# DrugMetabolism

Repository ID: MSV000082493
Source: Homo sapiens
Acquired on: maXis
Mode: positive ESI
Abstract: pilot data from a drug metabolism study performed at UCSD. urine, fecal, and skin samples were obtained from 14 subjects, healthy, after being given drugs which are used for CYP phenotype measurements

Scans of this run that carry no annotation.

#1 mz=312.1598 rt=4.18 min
# STRONG (over 15%)
112.0721, 169.0641, 199.0716, 209.0548, 227.0677, 312.1618
# WEAK (up to 15%)
86.0956, 113.0778, 131.0473, 141.0664, 143.9599, 149.0581, 161.0602, 165.9687, 183.1349, 197.0616, 199.0184, 232.9154, 252.1427, 292.8861, 293.1198, 295.2284

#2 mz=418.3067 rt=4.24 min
# STRONG (over 15%)
418.3073
# WEAK (up to 15%)
96.0570, 129.0545, 164.1125, 170.9934, 225.8679, 292.1239, 294.2831, 303.8281, 315.0496, 321.1082, 322.1541, 324.1802, 327.1824, 352.2664, 358.9985, 361.1627, 370.2873, 379.1377, 383.2890, 400.2918, 412.8157

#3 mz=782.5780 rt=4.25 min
# STRONG (over 15%)
184.0730, 782.5724
# WEAK (up to 15%)
86.0960, 110.0680, 120.0796, 185.0758, 217.0874, 347.1772, 496.8087, 576.3070, 613.0787, 657.2700, 721.4001, 733.5278, 747.2358, 750.2449, 767.8898, 769.5414, 772.9383, 777.5656, 780.4650

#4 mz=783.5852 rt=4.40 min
# STRONG (over 15%)
184.0728
# WEAK (up to 15%)
115.0510, 185.0734, 772.4640, 779.4534

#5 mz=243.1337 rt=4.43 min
# STRONG (over 15%)
97.9894, 102.9458, 111.1153, 136.1184, 137.1017, 145.9859, 160.9481, 183.1754, 188.1048, 202.8707, 220.8767, 234.9975, 237.0040

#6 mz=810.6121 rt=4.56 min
# STRONG (over 15%)
184.0728, 808.5862
# WEAK (up to 15%)
124.9998, 185.0738, 191.0790, 200.1385, 217.0864, 242.1833, 273.0815, 281.0926, 377.1708, 392.2271, 450.2169, 584.4666, 778.9621, 788.7856, 790.0028, 792.1802, 806.5537, 807.5702, 809.1019, 810.6041

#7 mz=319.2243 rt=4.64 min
# STRONG (over 15%)
319.2213
# WEAK (up to 15%)
221.1500, 242.8190, 253.9007, 277.2034, 284.0935, 292.8006, 302.0967, 303.2318, 306.3673, 317.1260

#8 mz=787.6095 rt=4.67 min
# STRONG (over 15%)
184.0728, 784.5816
# WEAK (up to 15%)
185.0753, 783.5782, 785.5931, 787.6017

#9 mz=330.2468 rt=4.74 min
# STRONG (over 15%)
226.2543, 240.2688, 330.2455
# WEAK (up to 15%)
81.0683, 85.1003, 87.0231, 88.0203, 91.0550, 95.0767, 97.1057, 115.0757, 175.0712, 191.1852, 199.9320, 205.1922, 221.8754, 223.1668, 259.0096, 267.2160, 271.2070, 309.1754, 313.2239

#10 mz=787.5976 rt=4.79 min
# STRONG (over 15%)
184.0731
# WEAK (up to 15%)
185.0762, 186.0786, 423.2065, 783.5709, 784.5748, 785.5745, 785.6447, 787.6056

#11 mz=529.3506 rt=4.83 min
# STRONG (over 15%)
290.1740, 307.1921, 529.3452
# WEAK (up to 15%)
194.9927, 211.1431, 212.8295, 275.1896, 290.2197, 303.8219, 319.2345, 361.3128, 362.0325, 373.3113, 382.2761, 407.2730, 447.2103, 491.3750, 493.1842, 494.3387, 503.0956, 521.3608, 526.3341

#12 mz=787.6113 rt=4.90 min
# STRONG (over 15%)
184.0728
# WEAK (up to 15%)
185.0765, 186.0806, 783.5756, 784.5806, 785.5864, 787.6042

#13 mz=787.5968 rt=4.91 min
# STRONG (over 15%)
184.0731
# WEAK (up to 15%)
185.0763, 186.0775, 783.5770, 784.5761, 785.5839, 787.6055

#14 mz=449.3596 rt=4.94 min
# STRONG (over 15%)
145.0933, 147.1136, 265.2166, 309.2113, 313.2477, 389.3465, 403.3505, 405.1469, 405.3809, 413.3482, 415.3337, 415.3590, 431.3531, 434.3408, 447.3129, 449.3608
# WEAK (up to 15%)
97.0634, 121.0605, 177.1101, 387.3117, 411.2224, 447.3448

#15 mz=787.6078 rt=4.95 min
# STRONG (over 15%)
184.0728, 783.5699, 784.5763, 787.6022
# WEAK (up to 15%)
185.0760, 785.5871, 785.6560

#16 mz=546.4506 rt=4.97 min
# STRONG (over 15%)
543.3633, 546.4509
# WEAK (up to 15%)
109.0995, 189.1684, 223.1066, 229.0396, 247.1259, 251.0658, 258.0981, 332.2457, 337.2320, 355.1587, 361.1765, 365.1781, 390.7704, 399.2859, 431.1563, 435.3021, 491.3206, 511.3378, 538.3580, 543.4158

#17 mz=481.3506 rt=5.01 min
# STRONG (over 15%)
339.2475, 479.3374, 479.3657, 481.3508
# WEAK (up to 15%)
119.0842, 156.1098, 217.1184, 223.1556, 276.2457, 277.2200, 299.2591, 307.2658, 321.2433, 337.2411, 401.3530, 411.3287, 423.3347, 429.3286, 431.3497, 449.3582, 461.3726, 465.3628

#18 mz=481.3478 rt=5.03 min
# STRONG (over 15%)
339.2513, 479.3363, 479.3651, 481.3521
# WEAK (up to 15%)
99.0778, 121.0995, 123.1162, 213.1842, 274.1173, 280.2337, 291.2253, 295.2053, 337.2192, 338.2274, 340.2499, 369.3392, 405.3321, 429.3265, 461.3132, 461.3380, 463.3516, 467.3614

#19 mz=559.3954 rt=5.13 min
# STRONG (over 15%)
557.3812, 559.3969
# WEAK (up to 15%)
182.9860, 187.1366, 191.0380, 197.1398, 221.1522, 229.9892, 230.0370, 235.2465, 242.1072, 273.7963, 361.1667, 428.1802, 503.4106, 521.4215, 522.4164, 544.4230, 554.9268, 556.2244, 556.4333, 557.2842

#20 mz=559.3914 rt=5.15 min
# STRONG (over 15%)
557.3834, 559.3956
# WEAK (up to 15%)
125.1364, 175.1109, 181.1587, 195.0287, 195.0935, 215.0915, 249.1777, 251.0745, 269.0797, 270.0921, 284.1085, 308.1445, 324.1496, 326.1591, 337.2370, 521.4193, 541.2977, 543.4162, 556.3648, 557.3208

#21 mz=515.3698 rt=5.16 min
# STRONG (over 15%)
513.3549, 515.3695
# WEAK (up to 15%)
129.0910, 165.0927, 172.9912, 191.1048, 247.0218, 251.1915, 263.2363, 359.3048, 360.2913, 375.2490, 399.2875, 403.2769, 443.3575, 458.3675, 477.4004, 497.3669, 499.3104, 499.3793, 501.3989, 512.3392

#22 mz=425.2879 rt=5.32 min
# STRONG (over 15%)
387.3287, 425.2878
# WEAK (up to 15%)
81.0347, 155.1082, 173.1353, 184.0691, 195.1739, 197.1525, 216.1912, 231.2121, 241.1898, 289.1902, 289.2531, 311.1542, 322.2770, 333.2810, 335.1599, 362.2267, 365.6931, 376.1532, 377.3479, 405.3352

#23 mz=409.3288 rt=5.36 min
# STRONG (over 15%)
409.3311
# WEAK (up to 15%)
96.0662, 97.1004, 112.1273, 120.0886, 123.0393, 133.1025, 170.9926, 183.1418, 185.0787, 235.1336, 241.0741, 259.2019, 273.2228, 283.1371, 291.1950, 295.2363, 313.2014, 339.1891, 375.3450, 395.1494, 407.3127

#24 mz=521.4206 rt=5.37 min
# STRONG (over 15%)
129.0546, 223.1651, 391.3548, 465.3756, 483.3877, 485.4044, 501.3942, 502.4016, 503.4103, 504.4183, 519.3958, 521.4240
# WEAK (up to 15%)
111.0430, 123.1173, 215.1787, 245.2259, 375.3598, 391.2827, 392.3590, 467.3991, 484.3849, 518.3908

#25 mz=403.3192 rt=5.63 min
# STRONG (over 15%)
184.0771, 210.9354, 403.3193
# WEAK (up to 15%)
93.0683, 135.1174, 180.1776, 185.0446, 187.1497, 227.1743, 235.2385, 249.1736, 263.1995, 280.2380, 335.3140, 344.0809, 377.2780, 401.2869

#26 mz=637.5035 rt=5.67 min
# STRONG (over 15%)
635.4810, 637.5031
# WEAK (up to 15%)
137.0964, 184.9840, 189.0017, 195.0999, 263.2432, 283.2637, 337.1674, 341.1674, 355.1430, 393.2045, 434.2082, 519.2783, 559.4806, 576.4517, 583.5458, 616.4649, 633.4701, 634.4248, 634.4892, 635.4003

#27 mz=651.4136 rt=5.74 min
# STRONG (over 15%)
391.2019, 393.1961, 577.4781, 648.4091, 648.4911, 649.3978, 649.5183, 651.4109
# WEAK (up to 15%)
127.0756, 145.1253, 185.0072, 255.0649, 263.0570, 321.1247, 371.1855, 392.2040, 394.1989, 592.3174, 616.1732, 648.4369, 649.1248, 649.4650

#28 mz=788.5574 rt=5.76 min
# STRONG (over 15%)
184.0729, 786.6014
# WEAK (up to 15%)
185.0761, 729.4833, 784.5849, 785.5890, 788.5608

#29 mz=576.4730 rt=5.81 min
# STRONG (over 15%)
125.0941, 139.1117, 147.1157, 149.1317, 189.1134, 263.2375, 277.2106, 279.2328, 280.2329, 291.2306, 389.3426, 403.3483, 417.3730, 433.3356, 521.4343, 555.4409, 557.4518, 558.4651, 559.4729, 560.4709, 573.4542, 574.4467

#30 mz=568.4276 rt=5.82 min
# STRONG (over 15%)
93.0684, 133.0998, 186.1423, 279.2283, 282.2759, 297.2407, 299.2991, 309.3274, 310.3104, 338.2536, 476.3604, 477.3691, 533.4495, 565.5649, 566.4152, 566.5625, 568.4235
# WEAK (up to 15%)
144.0914, 171.1169, 175.1462, 192.1457, 213.1600

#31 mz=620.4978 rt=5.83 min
# STRONG (over 15%)
617.4745, 618.4790
# WEAK (up to 15%)
337.2332, 339.2477, 340.2539, 540.0096, 620.4897

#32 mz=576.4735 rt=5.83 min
# STRONG (over 15%)
109.0991, 171.1100, 185.1180, 265.2123, 279.2327, 291.2345, 389.3381, 403.3615, 404.3650, 521.4393, 539.4456, 541.4686, 556.4422, 557.4563, 558.4556, 559.4720, 560.4868, 561.4863, 573.4484, 574.4509
# WEAK (up to 15%)
123.1157, 375.3578

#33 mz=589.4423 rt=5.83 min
# STRONG (over 15%)
299.1401, 300.1400, 587.4275, 587.5480, 589.4391
# WEAK (up to 15%)
123.1148, 171.1040, 279.1976, 279.2339, 293.2044, 301.1421, 319.2238, 337.1806, 337.2257, 339.2507, 340.2552, 506.3582, 541.4606, 573.4443, 586.4092, 586.4392, 587.4996

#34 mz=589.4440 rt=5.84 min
# STRONG (over 15%)
299.1385, 300.1423, 587.5504, 589.4460
# WEAK (up to 15%)
257.1250, 277.2171, 279.2291, 291.1907, 297.2466, 301.1439, 319.2193, 335.2164, 337.1717, 337.2358, 339.2509, 403.3522, 557.4671, 574.4575, 575.4738, 586.4193, 587.3773, 587.4298

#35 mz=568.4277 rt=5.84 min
# STRONG (over 15%)
119.0854, 145.0992, 159.0638, 170.1112, 173.1298, 183.1189, 265.1952, 277.2180, 279.2303, 282.2817, 310.3127, 338.2627, 339.2501, 476.3714, 477.3760, 534.4596, 551.4662, 565.4492, 565.5496, 566.4103, 566.5754, 568.4249

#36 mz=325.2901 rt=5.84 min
# STRONG (over 15%)
115.0582, 325.2935
# WEAK (up to 15%)
97.0999, 105.0672, 137.0072, 148.9608, 149.0946, 161.1288, 175.1449, 222.8627, 233.8607, 250.1360, 261.8946, 282.3287, 287.1227, 305.2126, 307.6974, 323.1429, 323.3199

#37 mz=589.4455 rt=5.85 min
# STRONG (over 15%)
299.1400, 300.1432, 587.5497, 589.4467
# WEAK (up to 15%)
195.1018, 247.1722, 263.2386, 279.2354, 280.2340, 301.1470, 309.2001, 327.3349, 337.2317, 338.2458, 339.2425, 389.3466, 569.4231, 573.4540, 575.4603, 587.3936, 587.4227, 587.4680

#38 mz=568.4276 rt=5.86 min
# STRONG (over 15%)
125.0597, 133.1036, 145.1033, 279.2282, 281.2874, 283.2804, 309.3292, 310.3115, 327.3344, 476.3600, 551.4589, 552.4795, 565.4356, 565.5598, 566.4100, 566.4527, 566.5815, 568.4304
# WEAK (up to 15%)
195.1243, 199.1498, 534.4899, 549.3864

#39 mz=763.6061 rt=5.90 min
# STRONG (over 15%)
184.0730, 185.0767, 760.5800
# WEAK (up to 15%)
124.9995, 186.0775, 393.2968, 759.5750, 761.5865

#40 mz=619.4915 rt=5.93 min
# STRONG (over 15%)
339.2499, 617.4748, 619.4907
# WEAK (up to 15%)
321.2372, 331.9551, 337.2332, 338.2375, 340.2535, 477.9913, 540.0063, 616.4648, 617.3802

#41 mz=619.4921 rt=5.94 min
# STRONG (over 15%)
339.2497, 617.4742, 619.4905
# WEAK (up to 15%)
269.9365, 337.2355, 338.2299, 340.2550, 540.0073, 616.4622

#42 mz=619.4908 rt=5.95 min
# STRONG (over 15%)
339.2499, 617.4764, 619.4907
# WEAK (up to 15%)
337.2353, 338.2366, 340.2530, 341.2566, 540.0018, 616.4667

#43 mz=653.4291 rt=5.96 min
# STRONG (over 15%)
373.1869, 391.1999, 393.1937, 653.4245
# WEAK (up to 15%)
99.0803, 184.0727, 213.0501, 275.0675, 281.2527, 299.2641, 337.1691, 365.2270, 371.1721, 374.1904, 375.1783, 389.1747, 391.1485, 392.1907, 394.2009, 650.3005, 651.4124, 651.4791

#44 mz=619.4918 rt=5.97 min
# STRONG (over 15%)
339.2499, 619.4908
# WEAK (up to 15%)
337.2355, 338.2373, 340.2533, 540.0052, 616.4612, 617.4763

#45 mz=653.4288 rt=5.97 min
# STRONG (over 15%)
373.1869, 391.1992, 393.1941, 653.4292
# WEAK (up to 15%)
170.9922, 184.0719, 228.9825, 230.0488, 270.0731, 281.2386, 298.1005, 299.2684, 371.1729, 374.1928, 389.1801, 392.1951, 394.1999, 619.4338, 650.3942, 650.4466, 651.4138, 651.5276

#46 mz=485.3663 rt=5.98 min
# STRONG (over 15%)
485.3625
# WEAK (up to 15%)
172.0797, 181.0496, 183.8723, 198.1409, 256.2320, 256.2577, 281.1309, 282.1679, 302.1267, 326.2807, 352.2952, 376.2340, 394.2589, 405.2289, 424.3868, 441.3546, 455.3655, 482.2657, 482.3384, 482.3726, 483.3803

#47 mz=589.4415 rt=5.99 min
# STRONG (over 15%)
589.4437
# WEAK (up to 15%)
115.9690, 124.0859, 130.0632, 137.1328, 171.1046, 258.1067, 318.2009, 335.2217, 337.1703, 337.2365, 339.2455, 356.1212, 432.6794, 443.3568, 494.3051, 509.8410, 547.4568, 586.4687, 587.4009, 587.4399, 587.5455

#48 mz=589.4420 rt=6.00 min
# STRONG (over 15%)
587.5483, 589.4418
# WEAK (up to 15%)
95.0820, 135.1147, 159.1155, 181.0487, 189.1640, 214.1437, 245.2235, 262.1758, 301.1448, 318.2083, 319.2261, 337.2369, 338.2430, 353.2014, 464.3605, 506.3977, 557.4127, 586.4560, 587.4191, 587.4614

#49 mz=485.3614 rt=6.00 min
# STRONG (over 15%)
485.3622
# WEAK (up to 15%)
140.1082, 182.0511, 229.2341, 239.2372, 243.1405, 256.2673, 289.0322, 309.1518, 371.2779, 375.1762, 375.9540, 377.1841, 382.3687, 389.1610, 389.3091, 399.1972, 422.2089, 447.4199, 461.3300, 479.2061, 483.4277

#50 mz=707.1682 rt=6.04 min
# STRONG (over 15%)
184.0713, 707.1693
# WEAK (up to 15%)
121.1001, 185.0773, 200.1513, 224.0651, 225.0543, 226.0403, 283.0469, 287.0079, 313.2678, 355.0659, 357.0640, 360.0301, 362.0296, 371.0989, 372.3568, 373.0974, 445.1271, 447.1138, 703.5679, 704.6019

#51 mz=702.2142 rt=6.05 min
# STRONG (over 15%)
184.0723, 223.0657, 281.0511, 355.0705, 359.0278, 371.1055, 372.1042, 373.0995, 429.0870, 445.1202, 446.1206, 680.5463
# WEAK (up to 15%)
149.0443, 283.1298, 299.0546, 300.0627, 339.2949, 341.0226, 342.0140, 356.0723, 390.2571, 431.0938

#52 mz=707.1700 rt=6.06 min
# STRONG (over 15%)
184.0730, 707.1691
# WEAK (up to 15%)
124.9978, 211.0261, 223.0599, 224.0644, 264.1694, 265.2111, 343.0130, 355.0723, 357.0584, 359.0167, 365.2928, 371.1266, 372.1018, 445.1222, 447.1129, 703.5652, 704.4799, 704.5740, 705.5004, 705.5726

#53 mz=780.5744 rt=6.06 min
# STRONG (over 15%)
184.0730
# WEAK (up to 15%)
146.9811, 185.0749, 575.5039, 597.4846, 598.4869, 721.4801, 722.4760

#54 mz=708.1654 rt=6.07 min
# STRONG (over 15%)
184.0741, 708.1706
# WEAK (up to 15%)
132.1015, 140.0667, 207.0934, 243.1197, 301.0562, 314.2789, 321.2384, 326.9635, 341.3008, 357.0660, 360.3488, 374.1012, 393.2358, 523.3461, 571.3712, 634.3923, 665.2023, 704.4894, 705.5266, 706.5840

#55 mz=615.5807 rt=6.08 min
# STRONG (over 15%)
337.2356, 339.2502, 615.5778
# WEAK (up to 15%)
199.0265, 233.7821, 279.2355, 299.2196, 313.0889, 319.2314, 320.2270, 321.2394, 335.1495, 335.2202, 337.1480, 338.2388, 340.1476, 390.9789, 553.4370, 575.5149, 612.4120, 613.4465, 613.4847

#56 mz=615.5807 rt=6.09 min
# STRONG (over 15%)
337.2373, 339.2510, 615.5816
# WEAK (up to 15%)
109.1081, 125.0807, 137.1294, 189.1098, 263.2325, 299.2608, 319.2224, 335.1368, 337.1798, 338.2361, 340.2560, 442.3858, 612.4283, 612.4693, 612.5140, 613.3364, 613.3807, 613.4307, 613.4830

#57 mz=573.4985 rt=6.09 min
# STRONG (over 15%)
541.4619, 557.4526, 559.4732, 573.4950
# WEAK (up to 15%)
135.1118, 151.1466, 209.1326, 261.1938, 263.2338, 265.2132, 279.2235, 280.2398, 295.1371, 295.2307, 405.3739, 435.3457, 441.3839, 451.3400, 475.3878, 539.4366, 571.3696, 571.4394

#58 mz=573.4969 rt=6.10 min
# STRONG (over 15%)
277.2155, 405.3730, 523.4601, 559.4700, 571.4277, 573.4958
# WEAK (up to 15%)
119.0779, 137.1263, 164.1169, 241.2028, 265.2109, 267.2054, 279.2295, 319.1989, 363.3783, 429.3333, 435.3480, 459.3766, 491.2997, 541.4655, 557.4747, 558.4476

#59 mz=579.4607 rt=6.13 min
# STRONG (over 15%)
405.3725, 419.3920, 541.4543, 559.4740, 560.4752, 561.4839, 577.4800, 579.4589
# WEAK (up to 15%)
189.1191, 265.2135, 279.2259, 282.2800, 293.2534, 391.3666, 523.4553, 527.4781, 543.4740, 544.4800, 545.4874, 562.4901, 576.4643, 576.5181

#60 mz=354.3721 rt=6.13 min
# STRONG (over 15%)
284.3011, 354.3760
# WEAK (up to 15%)
99.1169, 124.0879, 187.0043, 227.1259, 251.1292, 265.1412, 274.1860, 352.3531

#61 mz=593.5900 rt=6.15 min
# STRONG (over 15%)
309.3272, 310.3116, 327.3376, 339.2508, 591.4608, 593.5945
# WEAK (up to 15%)
197.0161, 261.9126, 279.2413, 281.2541, 299.2560, 301.2144, 319.2208, 337.2256, 340.2542, 359.3157, 543.4739, 559.4761, 575.9443, 579.5063, 590.4479, 591.3831

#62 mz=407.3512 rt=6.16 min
# STRONG (over 15%)
141.0543, 337.1660, 407.3524
# WEAK (up to 15%)
97.1040, 126.9855, 139.1526, 154.1280, 181.1959, 184.0710, 185.1309, 186.9926, 199.1690, 213.0216, 241.9876, 308.2600, 338.1641, 374.4084, 389.3340, 391.3924, 405.1587, 405.2618, 405.3165

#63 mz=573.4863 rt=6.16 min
# STRONG (over 15%)
155.1062, 281.2552, 299.2572, 557.4557, 559.4723, 573.4944
# WEAK (up to 15%)
111.1090, 133.0987, 165.1622, 179.1829, 205.0876, 219.2123, 243.1764, 265.2117, 265.2430, 279.2303, 282.2551, 287.2211, 293.2500, 423.3051, 555.4291, 571.4387
